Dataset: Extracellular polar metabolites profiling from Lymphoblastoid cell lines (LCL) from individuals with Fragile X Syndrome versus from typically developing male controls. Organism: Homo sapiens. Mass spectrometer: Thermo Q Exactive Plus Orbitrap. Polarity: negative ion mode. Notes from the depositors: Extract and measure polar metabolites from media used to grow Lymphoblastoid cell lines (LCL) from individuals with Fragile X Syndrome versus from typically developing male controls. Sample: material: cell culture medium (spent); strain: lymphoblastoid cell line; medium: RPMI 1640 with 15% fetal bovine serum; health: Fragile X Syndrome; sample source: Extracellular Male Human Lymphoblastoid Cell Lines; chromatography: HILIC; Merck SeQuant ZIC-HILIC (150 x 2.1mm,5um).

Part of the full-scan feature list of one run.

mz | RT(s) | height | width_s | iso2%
172.051 | 443 | 8.9e4 | 7 | -
135.019 | 443 | 8.8e4 | 10 | -
183.015 | 443 | 8.8e4 | 11 | -
306.936 | 443 | 8.8e4 | 9 | -
220.083 | 443 | 8.6e4 | 5 | -
177.040 | 443 | 8.4e4 | 16 | -
256.733 | 443 | 8.0e4 | 11 | -
227.069 | 443 | 7.8e4 | 7 | -
298.686 | 443 | 7.8e4 | 6 | -
257.116 | 443 | 7.2e4 | 9 | -
139.014 | 443 | 6.4e4 | 23 | -
215.068 | 443 | 6.3e4 | 6 | -
326.896 | 443 | 5.9e4 | 11 | -
224.068 | 443 | 5.8e4 | 4 | -
149.034 | 443 | 5.8e4 | 6 | -
266.116 | 443 | 5.7e4 | 9 | -
288.993 | 443 | 5.5e4 | 13 | -
325.897 | 443 | 5.3e4 | 11 | -
259.095 | 443 | 4.6e4 | 4 | -
296.127 | 443 | 4.4e4 | 4 | -
260.115 | 443 | 4.4e4 | 4 | -
271.095 | 443 | 4.1e4 | 4 | -
282.034 | 445 | 3.9e5 | 9 | -
116.024 | 445 | 2.8e5 | 7 | -
361.007 | 445 | 2.7e5 | 7 | -
216.089 | 445 | 2.6e5 | 7 | -
214.073 | 445 | 2.5e5 | 7 | -
212.782 | 445 | 2.4e5 | 11 | -
174.066 | 445 | 2.1e5 | 7 | -
190.073 | 445 | 2.0e5 | 7 | -
213.089 | 445 | 2.0e5 | 6 | -
228.803 | 445 | 1.7e5 | 16 | -
156.056 | 445 | 1.6e5 | 6 | -
155.035 | 445 | 1.6e5 | 6 | -
212.094 | 445 | 1.5e5 | 7 | -
169.051 | 445 | 1.5e5 | 6 | -
161.082 | 445 | 1.4e5 | 7 | -
213.078 | 445 | 1.3e5 | 7 | -
142.040 | 445 | 1.2e5 | 7 | -
230.104 | 445 | 1.2e5 | 9 | -
